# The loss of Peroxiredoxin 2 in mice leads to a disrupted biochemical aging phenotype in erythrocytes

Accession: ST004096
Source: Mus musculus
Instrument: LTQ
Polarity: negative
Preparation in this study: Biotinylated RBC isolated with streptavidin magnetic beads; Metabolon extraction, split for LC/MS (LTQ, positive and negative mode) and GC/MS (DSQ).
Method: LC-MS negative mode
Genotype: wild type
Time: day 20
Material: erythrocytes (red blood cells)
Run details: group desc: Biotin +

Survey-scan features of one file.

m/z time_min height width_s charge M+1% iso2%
711.0 5.82 4.6e4 2 1 44 -
776.1 5.82 3.6e4 8 - - -
760.6 5.82 3.5e4 10 1 73 -
328.8 5.82 1.6e4 7 - - -
331.3 5.82 1.6e5 35 - - -
778.1 5.82 4.1e4 11 - - -
760.8 5.83 4.7e4 4 - - -
775.0 5.84 6.0e4 9 - - -
763.2 5.84 4.6e4 7 - - -
773.7 5.84 1.6e4 10 - - -
350.6 5.85 7.9e4 2 1 33 -
860.3 5.85 2.1e4 12 - - -
282.4 5.86 2.3e4 14 - - -
161.1 5.86 2.2e4 46 - - -
349.6 5.86 1.9e4 2 - - -
134.2 5.86 1.8e4 63 - - -
184.1 5.86 4.2e4 67 - - -
764.3 5.86 1.8e4 10 - - -
372.7 5.86 1.6e4 3 - - -
564.6 5.86 1.6e4 17 1 56 -
761.6 5.87 2.4e4 11 - - -
536.6 5.87 2.1e4 10 - - -
164.2 5.88 4.4e4 56 - - -
146.1 5.88 2.2e4 47 - - -
809.8 5.89 3.0e4 3 - - -
792.5 5.89 1.8e4 8 - - -
846.3 5.89 1.5e4 13 - - -
311.4 5.90 1.1e5 2 1 24 -
808.4 5.90 2.7e4 6 - - -
861.1 5.90 2.3e4 15 - - -
149.2 5.90 2.2e4 51 - - -
167.1 5.90 1.9e4 44 - - -
648.7 5.92 2.0e4 35 - - -
857.4 5.93 2.6e4 5 1 85 -
183.2 5.93 2.4e4 51 - - -
473.9 5.94 3.1e4 2 - - -
406.5 5.94 2.7e4 38 - - -
791.6 5.94 2.1e4 18 - - -
874.6 5.94 5.5e4 39 - - -
106.3 5.95 4.6e4 3 - - -
328.9 5.95 1.5e4 4 - - -
618.6 5.96 4.2e4 2 1 32 -
835.9 5.96 3.0e4 19 - - -
620.6 5.96 2.3e4 33 - - -
885.5 5.97 9.6e4 8 1 61 -
367.5 5.98 2.2e4 4 - - -
822.3 5.98 1.7e4 10 - - -
124.1 5.99 6.2e4 36 - - -
187.2 5.99 1.8e4 39 - - -
541.8 6.00 3.2e4 3 1 32 -
790.6 6.00 2.8e4 24 - - -
179.1 6.00 1.8e4 47 - - -
480.3 6.01 1.0e5 2 1 30 7
570.0 6.01 3.1e4 3 1 26 11
556.0 6.01 2.9e4 2 1 38 -
163.2 6.04 4.2e4 52 - - -
806.5 6.04 4.0e4 4 1 63 -
211.1 6.04 1.7e4 48 - - -
106.3 6.04 4.8e4 5 - - -
345.4 6.05 2.8e5 38 - - -
806.3 6.05 3.9e4 5 - - -
857.7 6.06 1.5e4 6 - - -
873.6 6.06 6.9e4 40 - - -
186.1 6.06 5.0e4 48 - - -
261.3 6.06 1.7e4 2 - - -
346.4 6.07 8.0e4 38 - - -
885.1 6.07 2.6e4 5 - - -
805.0 6.08 2.0e4 7 - - -
647.7 6.09 1.9e4 31 - - -
396.6 6.09 1.8e4 4 - - -
857.9 6.09 1.6e4 6 - - -
135.1 6.10 2.4e4 49 - - -
718.6 6.10 1.8e4 39 - - -
887.1 6.10 1.7e4 6 - - -
396.9 6.10 1.5e4 4 - - -
173.1 6.11 6.3e4 34 - - -
517.5 6.11 2.3e4 36 - - -
329.1 6.11 1.9e4 11 - - -
759.6 6.11 4.3e4 38 - - -
884.0 6.11 4.2e4 13 - - -
560.6 6.11 2.5e4 37 - - -
119.1 6.11 1.7e4 29 - - -
764.5 6.13 7.5e4 9 1 56 -
834.5 6.13 4.8e4 9 1 55 -
861.1 6.13 1.6e4 4 - - -
559.5 6.14 4.5e4 39 - - -
646.6 6.14 4.5e4 26 - - -
373.2 6.15 1.8e4 8 - - -
836.4 6.15 2.4e4 9 - - -
722.5 6.15 2.0e4 9 - - -
782.4 6.16 7.9e4 4 1 53 12
106.2 6.16 3.8e4 5 - - -
527.2 6.16 1.9e4 2 1 42 23
465.4 6.17 1.5e5 2 1 39 11
717.6 6.17 3.4e4 32 - - -
526.8 6.17 2.6e4 2 1 31 17
166.1 6.19 4.1e4 50 - - -
329.4 6.19 1.5e4 9 - - -
831.7 6.20 1.6e5 13 - - -
870.2 6.20 2.1e4 18 - - -
805.4 6.20 1.8e4 3 - - -
833.5 6.21 9.6e4 7 - - -
876.6 6.21 1.9e4 6 - - -
818.1 6.22 6.7e4 8 - - -
858.5 6.22 1.8e4 4 1 54 -
832.5 6.23 1.7e5 7 - - -
854.4 6.24 2.1e5 4 1 51 19
819.2 6.24 3.7e4 8 1 52 -
857.5 6.24 3.5e4 4 - - -
817.5 6.25 1.7e4 2 - - -
409.4 6.26 1.1e5 3 1 32 6
165.1 6.26 1.2e5 50 - - -
102.2 6.26 2.0e4 42 - - -
159.1 6.28 3.5e4 6 - - -
145.0 6.30 1.5e5 9 - - -
228.9 6.36 3.1e4 6 - - -
190.3 6.36 2.6e4 7 - - -
137.1 6.36 1.7e4 45 - - -
103.2 6.37 2.0e4 52 - - -
243.2 6.39 1.6e4 9 - - -
